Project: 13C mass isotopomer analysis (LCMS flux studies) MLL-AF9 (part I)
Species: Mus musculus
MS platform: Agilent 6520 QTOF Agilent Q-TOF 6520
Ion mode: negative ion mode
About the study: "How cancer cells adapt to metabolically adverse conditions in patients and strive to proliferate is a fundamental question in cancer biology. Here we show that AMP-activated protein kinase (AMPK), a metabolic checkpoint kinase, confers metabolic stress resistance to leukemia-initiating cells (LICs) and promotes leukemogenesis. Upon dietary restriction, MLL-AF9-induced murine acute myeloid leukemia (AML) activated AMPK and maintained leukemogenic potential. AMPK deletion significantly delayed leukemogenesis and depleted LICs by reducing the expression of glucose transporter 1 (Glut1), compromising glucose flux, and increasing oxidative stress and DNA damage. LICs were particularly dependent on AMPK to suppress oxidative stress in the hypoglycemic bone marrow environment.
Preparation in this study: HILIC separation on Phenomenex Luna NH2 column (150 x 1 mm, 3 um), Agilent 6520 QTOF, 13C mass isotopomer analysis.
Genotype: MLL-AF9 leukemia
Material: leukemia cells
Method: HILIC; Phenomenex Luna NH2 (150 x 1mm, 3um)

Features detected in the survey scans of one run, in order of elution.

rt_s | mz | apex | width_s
1734 | 705.505 | 1.2e3 | 11
1735 | 862.623 | 2.0e3 | 11
1735 | 459.018 | 1.4e3 | 58
1736 | 673.249 | 2.8e3 | 28
1737 | 716.514 | 2.4e3 | 87
1737 | 297.154 | 1.4e3 | 6
1738 | 973.219 | 1.4e3 | 61
1738 | 1047.213 | 1.4e3 | 62
1738 | 160.841 | 1.3e3 | 60
1739 | 345.085 | 3.4e3 | 22
1739 | 326.034 | 3.0e3 | 220
1739 | 922.191 | 1.5e3 | 59
1739 | 829.953 | 1.4e3 | 17
1739 | 565.229 | 1.3e3 | 31
1740 | 741.526 | 5.2e3 | 116
1740 | 417.321 | 4.6e3 | 22
1740 | 289.057 | 2.2e3 | 17
1740 | 826.560 | 1.8e3 | 39
1740 | 923.190 | 1.6e3 | 46
1740 | 297.151 | 1.6e3 | 24
1740 | 752.544 | 1.4e3 | 51
1741 | 702.516 | 3.3e3 | 179
1741 | 747.517 | 1.3e3 | 30
1742 | 769.535 | 4.3e3 | 188
1742 | 677.495 | 2.5e3 | 49
1742 | 339.198 | 1.7e3 | 98
1744 | 330.080 | 1.6e3 | 103
1744 | 565.222 | 1.4e3 | 6
1744 | 347.087 | 1.4e3 | 73
1744 | 653.099 | 1.4e3 | 35
1744 | 830.575 | 1.3e3 | 12
1745 | 676.497 | 3.4e3 | 135
1745 | 679.478 | 3.2e3 | 143
1745 | 605.454 | 2.3e3 | 76
1745 | 862.631 | 1.9e3 | 11
1745 | 733.216 | 1.4e3 | 39
1745 | 830.947 | 1.3e3 | 24
1745 | 728.547 | 1.3e3 | 65
1745 | 687.534 | 1.3e3 | 15
1746 | 771.199 | 4.6e3 | 50
1746 | 306.072 | 1.3e3 | 40
1747 | 935.248 | 1.5e3 | 38
1748 | 678.474 | 4.1e3 | 150
1748 | 648.468 | 3.5e3 | 127
1748 | 915.243 | 1.9e3 | 60
1748 | 681.482 | 1.7e3 | 19
1748 | 331.101 | 1.6e3 | 7
1749 | 617.420 | 2.8e3 | 56
1749 | 772.202 | 2.4e3 | 57
1749 | 775.546 | 1.7e3 | 10
1750 | 289.060 | 2.1e3 | 15
1750 | 208.934 | 1.5e3 | 32
1751 | 1030.196 | 2.7e3 | 48
1751 | 972.228 | 2.3e3 | 46
1751 | 662.518 | 1.4e3 | 38
1751 | 265.148 | 1.4e3 | 29
1752 | 1028.198 | 4.5e3 | 48
1752 | 659.515 | 2.3e3 | 71
1753 | 769.193 | 5.1e3 | 55
1753 | 674.484 | 2.8e3 | 134
1753 | 921.191 | 2.1e3 | 60
1753 | 681.487 | 1.7e3 | 40
1753 | 871.686 | 1.4e3 | 36
1753 | 634.485 | 1.4e3 | 52
1754 | 680.473 | 2.3e3 | 121
1754 | 331.105 | 1.5e3 | 6
1755 | 1029.196 | 4.9e3 | 52
1755 | 573.480 | 1.5e3 | 110
1755 | 981.155 | 1.4e3 | 53
1756 | 1027.197 | 5.3e3 | 53
1756 | 793.573 | 2.2e3 | 195
1756 | 981.276 | 1.7e3 | 21
1757 | 774.160 | 1.9e3 | 49
1757 | 330.077 | 1.5e3 | 16
1758 | 878.602 | 1.7e3 | 83
1759 | 840.564 | 3.2e3 | 38
1759 | 774.181 | 1.7e3 | 12
1762 | 466.135 | 3.1e3 | 35
1762 | 643.433 | 1.9e3 | 135
1762 | 248.045 | 1.4e3 | 9
1763 | 345.087 | 2.6e3 | 32
1763 | 601.515 | 1.3e3 | 43
1763 | 328.033 | 1.3e3 | 57
1766 | 580.512 | 2.6e3 | 135
1766 | 956.974 | 1.8e3 | 47
1766 | 573.485 | 1.4e3 | 13
1766 | 746.542 | 1.3e3 | 17
1767 | 752.543 | 1.3e3 | 30
1768 | 846.639 | 2.2e3 | 57
1768 | 331.103 | 1.4e3 | 21
1769 | 739.205 | 1.8e3 | 56
1769 | 329.286 | 1.5e3 | 72
1770 | 119.035 | 5.5e3 | 9
1770 | 283.263 | 3.3e3 | 141
1770 | 773.156 | 2.8e3 | 78
1770 | 141.016 | 1.3e3 | 24
1770 | 845.601 | 1.2e3 | 52
1771 | 862.632 | 1.7e3 | 14
1772 | 59.014 | 3.8e3 | 102
1772 | 785.244 | 2.7e3 | 49
